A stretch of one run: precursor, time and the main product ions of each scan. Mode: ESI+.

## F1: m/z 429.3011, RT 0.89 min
{"ions": [[57.072, 8], [77.039, 1], [88.115, 1], [89.061, 9], [89.118, 2], [91.060, 2], [98.987, 3], [117.088, 2], [133.087, 6], [133.104, 3], [165.091, 13], [177.109, 1], [208.955, 3], [209.117, 3], [233.187, 8], [268.259, 3], [302.205, 4], [309.179, 9], [318.928, 3], [328.153, 1], [364.718, 5], [364.729, 12], [369.137, 3], [369.156, 3], [369.228, 2], [371.171, 1], [371.246, 4], [420.787, 31], [429.304, 100]]}

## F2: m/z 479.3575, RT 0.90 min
{"ions": [[59.063, 3], [88.113, 16], [100.112, 1], [101.116, 1], [103.127, 1], [103.135, 1], [219.172, 1], [308.211, 1], [392.259, 4], [397.112, 2], [419.212, 3], [419.231, 1], [434.321, 2], [461.317, 3], [462.307, 5], [479.361, 100]]}

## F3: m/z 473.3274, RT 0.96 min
{"ions": [[57.073, 4], [59.059, 2], [89.061, 6], [121.064, 4], [133.087, 4], [165.092, 4], [199.126, 2], [219.125, 4], [233.201, 4], [265.161, 1], [277.216, 5], [353.219, 4], [397.248, 2], [400.276, 5], [408.730, 3], [408.749, 8], [456.306, 4], [464.816, 45], [473.329, 100]]}

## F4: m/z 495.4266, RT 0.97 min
{"ions": [[57.073, 3], [59.064, 9], [59.073, 2], [87.047, 1], [89.057, 1], [89.062, 2], [89.071, 1], [119.046, 1], [121.065, 10], [133.087, 7], [165.094, 5], [175.097, 3], [177.112, 2], [184.073, 7], [209.120, 1], [219.123, 1], [221.134, 1], [265.163, 1], [277.219, 3], [331.161, 18], [341.191, 5], [402.336, 7], [419.360, 1], [420.337, 5], [430.758, 7], [435.187, 9], [437.379, 20], [459.355, 2], [473.262, 2], [477.316, 4], [486.817, 8], [486.828, 15], [486.859, 4], [487.326, 6], [487.349, 1], [495.425, 100]]}

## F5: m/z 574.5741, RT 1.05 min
{"ions": [[59.063, 20], [219.131, 31], [272.261, 100], [272.274, 26], [273.266, 52], [275.195, 17], [303.157, 9], [385.277, 83], [515.260, 48], [515.282, 48]]}

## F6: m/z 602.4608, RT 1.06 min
{"ions": [[88.115, 12], [132.138, 3], [184.069, 4], [272.260, 8], [385.278, 6], [419.290, 2], [467.130, 13], [507.164, 10], [542.165, 5], [585.214, 59], [585.261, 5], [602.457, 100]]}

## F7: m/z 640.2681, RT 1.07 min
{"ions": [[88.115, 15], [238.058, 2], [268.082, 18], [272.261, 5], [429.358, 7], [519.176, 3], [553.168, 4], [580.204, 14], [640.264, 100]]}

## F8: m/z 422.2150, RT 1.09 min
{"ions": [[88.112, 3], [102.129, 4], [203.145, 4], [219.175, 100]]}

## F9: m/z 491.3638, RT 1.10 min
{"ions": [[89.062, 2], [100.125, 2], [136.096, 2], [145.100, 2], [165.090, 3], [308.198, 2], [361.208, 8], [361.227, 3], [362.207, 14], [431.154, 2], [474.320, 4], [474.340, 49], [491.365, 100]]}

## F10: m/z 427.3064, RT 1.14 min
{"ions": [[57.077, 2], [88.112, 10], [89.061, 5], [89.117, 4], [121.061, 3], [121.072, 2], [133.084, 5], [161.114, 2], [163.115, 3], [165.090, 11], [181.087, 2], [209.117, 8], [233.185, 7], [277.209, 7], [315.182, 60], [321.238, 6], [427.305, 100]]}

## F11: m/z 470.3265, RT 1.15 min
{"ions": [[79.055, 1], [85.030, 3], [88.114, 16], [117.068, 1], [119.090, 1], [131.085, 1], [143.089, 1], [144.100, 2], [145.099, 1], [159.111, 1], [169.103, 1], [183.064, 1], [197.128, 1], [411.238, 1], [411.263, 1], [453.359, 3], [470.325, 100]]}

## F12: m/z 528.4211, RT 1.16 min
{"ions": [[102.130, 9], [339.285, 3], [385.273, 24], [386.276, 16], [387.281, 100], [510.286, 10], [511.174, 3], [511.375, 3]]}

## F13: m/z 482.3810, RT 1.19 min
{"ions": [[55.055, 1], [83.088, 2], [100.113, 17], [125.001, 2], [184.073, 13], [227.191, 1], [227.202, 3], [283.174, 2], [299.251, 1], [381.160, 1], [383.291, 1], [464.294, 1], [464.314, 3], [465.347, 4], [482.383, 100]]}

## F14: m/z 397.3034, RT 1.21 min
{"ions": [[59.063, 20], [88.116, 8], [119.087, 2], [135.078, 3], [184.076, 4], [310.174, 3], [331.236, 4], [337.208, 6], [337.238, 4], [339.199, 2], [361.306, 1], [380.192, 5], [380.308, 23], [397.305, 100]]}

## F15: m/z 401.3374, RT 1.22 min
{"ions": [[57.073, 3], [89.062, 3], [121.067, 7], [122.070, 7], [165.091, 8], [166.095, 4], [271.154, 35], [272.158, 54], [278.217, 4], [383.282, 4], [384.280, 100]]}

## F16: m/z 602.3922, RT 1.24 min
{"ions": [[184.073, 29], [479.191, 10], [526.333, 5], [540.245, 3], [542.240, 3], [544.339, 100], [602.388, 16]]}

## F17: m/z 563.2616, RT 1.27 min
{"ions": [[88.118, 1], [415.157, 13], [422.296, 3], [503.234, 6], [504.280, 4], [533.774, 4], [563.261, 100]]}

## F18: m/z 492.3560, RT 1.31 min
{"ions": [[84.089, 1], [88.114, 15], [102.130, 5], [184.065, 1], [251.050, 3], [303.177, 3], [307.108, 12], [337.274, 1], [355.225, 2], [363.170, 21], [375.242, 3], [375.260, 1], [405.243, 8], [405.262, 3], [419.240, 7], [457.290, 5], [475.295, 24], [492.358, 100]]}

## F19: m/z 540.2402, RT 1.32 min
{"ions": [[136.930, 4], [343.181, 4], [343.202, 13], [405.154, 7], [458.168, 8], [479.187, 100], [479.220, 7], [523.223, 8], [523.248, 11], [540.241, 65]]}

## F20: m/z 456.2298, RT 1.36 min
{"ions": [[59.063, 4], [88.113, 100], [102.129, 7], [149.064, 12], [295.198, 13], [344.927, 14], [344.938, 5], [358.960, 14], [421.372, 45], [456.224, 72]]}

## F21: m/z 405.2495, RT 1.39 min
{"ions": [[57.071, 11], [59.064, 3], [88.114, 4], [220.106, 10], [241.023, 24], [291.192, 23], [303.184, 100], [321.212, 4], [323.205, 8], [345.166, 12], [349.204, 29], [374.075, 13], [375.252, 91]]}

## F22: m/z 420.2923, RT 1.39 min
{"ions": [[88.112, 47], [129.017, 27], [139.004, 32], [185.072, 9], [217.028, 10], [280.267, 17], [281.013, 11], [296.999, 12], [313.001, 18], [313.008, 24], [325.037, 100], [329.164, 55], [343.055, 19], [403.158, 34], [403.235, 27], [403.301, 7]]}

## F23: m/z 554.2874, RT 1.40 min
{"ions": [[184.073, 11], [413.267, 100], [496.338, 39], [554.284, 72]]}

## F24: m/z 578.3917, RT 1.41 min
{"ions": [[104.106, 6], [184.073, 24], [437.280, 5], [437.299, 7], [459.225, 6], [459.247, 8], [502.323, 8], [518.320, 42], [519.305, 3], [520.341, 100], [535.241, 5], [560.286, 3], [578.384, 35]]}

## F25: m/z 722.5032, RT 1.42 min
{"ions": [[89.056, 2], [121.064, 2], [133.085, 5], [184.073, 30], [273.212, 3], [291.219, 2], [539.351, 9], [577.333, 1], [642.523, 7], [662.351, 6], [662.372, 3], [662.429, 4], [663.337, 4], [664.386, 11], [687.344, 3], [704.400, 3], [705.458, 10], [705.494, 13], [722.494, 100]]}

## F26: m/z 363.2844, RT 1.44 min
{"ions": [[59.063, 3], [71.088, 1], [91.050, 2], [119.086, 3], [169.100, 3], [171.062, 3], [198.971, 11], [241.030, 5], [242.943, 8], [242.980, 13], [251.038, 1], [268.140, 11], [322.252, 3], [345.300, 2], [363.287, 100]]}

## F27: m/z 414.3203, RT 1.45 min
{"ions": [[88.114, 51], [100.110, 3], [101.109, 3], [102.130, 14], [121.066, 16], [121.077, 7], [133.093, 6], [150.060, 7], [165.086, 3], [165.094, 7], [191.177, 7], [195.135, 10], [255.164, 5], [267.117, 9], [271.153, 72], [271.184, 13], [354.227, 9], [361.308, 3], [379.208, 5], [379.320, 5], [396.324, 6], [397.292, 100], [397.331, 15]]}

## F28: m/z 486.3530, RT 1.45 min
{"ions": [[59.062, 1], [87.045, 2], [88.114, 18], [97.064, 1], [100.115, 3], [102.127, 1], [102.142, 1], [121.101, 1], [174.040, 2], [184.070, 1], [235.098, 2], [237.175, 2], [258.284, 1], [299.168, 2], [338.973, 3], [367.191, 2], [368.202, 2], [383.103, 6], [383.167, 1], [426.156, 2], [426.252, 2], [427.287, 2], [433.348, 2], [441.322, 1], [451.405, 2], [469.191, 2], [486.352, 100]]}

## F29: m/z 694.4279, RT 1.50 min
{"ions": [[184.073, 22], [515.384, 1], [579.534, 9], [618.370, 2], [634.377, 1], [636.384, 6], [658.404, 22], [659.386, 1], [676.346, 1], [676.407, 4], [694.425, 100]]}

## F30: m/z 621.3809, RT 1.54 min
{"ions": [[184.070, 23], [322.253, 6], [367.194, 100], [438.303, 9], [462.317, 5], [462.329, 13], [522.360, 10], [604.384, 8]]}

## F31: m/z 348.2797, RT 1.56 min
{"ions": [[88.115, 2], [91.053, 3], [93.074, 3], [98.986, 13], [106.077, 1], [113.061, 8], [119.083, 2], [119.089, 2], [174.092, 4], [174.993, 3], [176.988, 9], [177.001, 1], [194.153, 1], [201.119, 2], [227.086, 1], [245.227, 2], [247.126, 4], [252.997, 8], [253.196, 2], [254.996, 7], [263.231, 2], [265.127, 2], [281.250, 2], [288.234, 16], [306.243, 24], [313.190, 7], [313.226, 5], [313.278, 3], [330.246, 2], [330.995, 5], [331.008, 17], [331.203, 2], [331.245, 5], [331.266, 3], [331.282, 9], [348.280, 100]]}

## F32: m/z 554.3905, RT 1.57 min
{"ions": [[184.073, 14], [478.328, 7], [496.339, 100], [554.391, 12]]}

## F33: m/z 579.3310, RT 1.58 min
{"ions": [[59.063, 1], [95.090, 1], [102.131, 1], [104.104, 1], [104.112, 4], [179.144, 1], [184.071, 3], [184.080, 1], [185.083, 1], [197.081, 1], [300.290, 4], [300.302, 2], [301.291, 2], [339.295, 1], [364.152, 1], [421.295, 5], [432.206, 2], [438.288, 6], [460.260, 4], [463.289, 4], [479.330, 3], [496.339, 16], [501.336, 2], [518.320, 1], [519.205, 5], [519.291, 6], [519.312, 3], [519.336, 9], [521.344, 5], [521.436, 2], [561.294, 4], [561.364, 2], [562.277, 2], [562.299, 1], [562.336, 9], [579.336, 100]]}

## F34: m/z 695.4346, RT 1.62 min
{"ions": [[184.073, 9], [367.195, 100], [580.540, 3], [635.380, 5], [660.416, 5], [677.454, 3], [695.425, 45]]}

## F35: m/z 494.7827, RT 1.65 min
{"ions": [[88.114, 7], [104.109, 11], [112.996, 3], [115.092, 3], [118.919, 5], [125.002, 5], [136.932, 10], [143.156, 5], [174.947, 3], [184.072, 39], [192.957, 7], [193.956, 4], [290.929, 3], [307.115, 2], [313.278, 5], [364.165, 12], [375.175, 26], [431.186, 57], [432.191, 31], [449.180, 3], [449.199, 10], [450.190, 3], [463.752, 4], [463.774, 10], [464.240, 6], [464.263, 21], [472.764, 20], [472.802, 13], [473.272, 43], [473.286, 7], [476.334, 6], [477.292, 11], [478.325, 26], [478.344, 6], [479.331, 6], [494.788, 100]]}

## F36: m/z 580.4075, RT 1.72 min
{"ions": [[125.001, 3], [184.074, 100], [439.305, 12], [504.344, 4], [522.355, 69]]}

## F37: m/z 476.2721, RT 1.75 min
{"ions": [[88.110, 3], [100.113, 7], [194.999, 6], [313.271, 21], [313.285, 15], [343.203, 8], [356.216, 6], [415.234, 34], [431.854, 7], [433.235, 100], [433.260, 7], [441.318, 41], [459.259, 7]]}

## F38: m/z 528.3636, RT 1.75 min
{"ions": [[104.109, 4], [161.018, 3], [289.264, 1], [339.288, 5], [345.290, 5], [425.263, 5], [469.291, 42], [473.272, 1], [478.328, 2], [485.255, 1], [510.325, 4], [511.316, 3], [526.657, 1], [528.364, 100]]}

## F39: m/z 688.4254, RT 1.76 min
{"ions": [[86.098, 1], [133.085, 2], [177.122, 1], [184.072, 12], [282.279, 1], [391.279, 2], [503.278, 1], [503.308, 2], [503.371, 1], [505.319, 1], [505.341, 1], [547.396, 2], [603.343, 2], [628.289, 1], [628.426, 1], [629.288, 3], [629.341, 4], [629.375, 1], [629.437, 1], [653.357, 1], [653.471, 1], [670.360, 1], [670.382, 4], [671.410, 2], [671.487, 1], [686.341, 1], [688.420, 100]]}

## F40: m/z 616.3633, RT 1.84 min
{"ions": [[86.097, 1], [300.284, 1], [350.096, 2], [427.317, 1], [433.291, 14], [436.216, 1], [441.238, 2], [457.212, 1], [475.297, 2], [475.317, 2], [475.341, 7], [555.174, 3], [556.290, 1], [557.289, 21], [573.255, 1], [573.281, 4], [573.301, 2], [599.417, 3], [616.356, 100]]}

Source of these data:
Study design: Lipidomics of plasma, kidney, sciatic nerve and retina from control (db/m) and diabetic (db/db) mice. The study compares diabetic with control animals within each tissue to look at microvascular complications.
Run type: pooled QC
Study: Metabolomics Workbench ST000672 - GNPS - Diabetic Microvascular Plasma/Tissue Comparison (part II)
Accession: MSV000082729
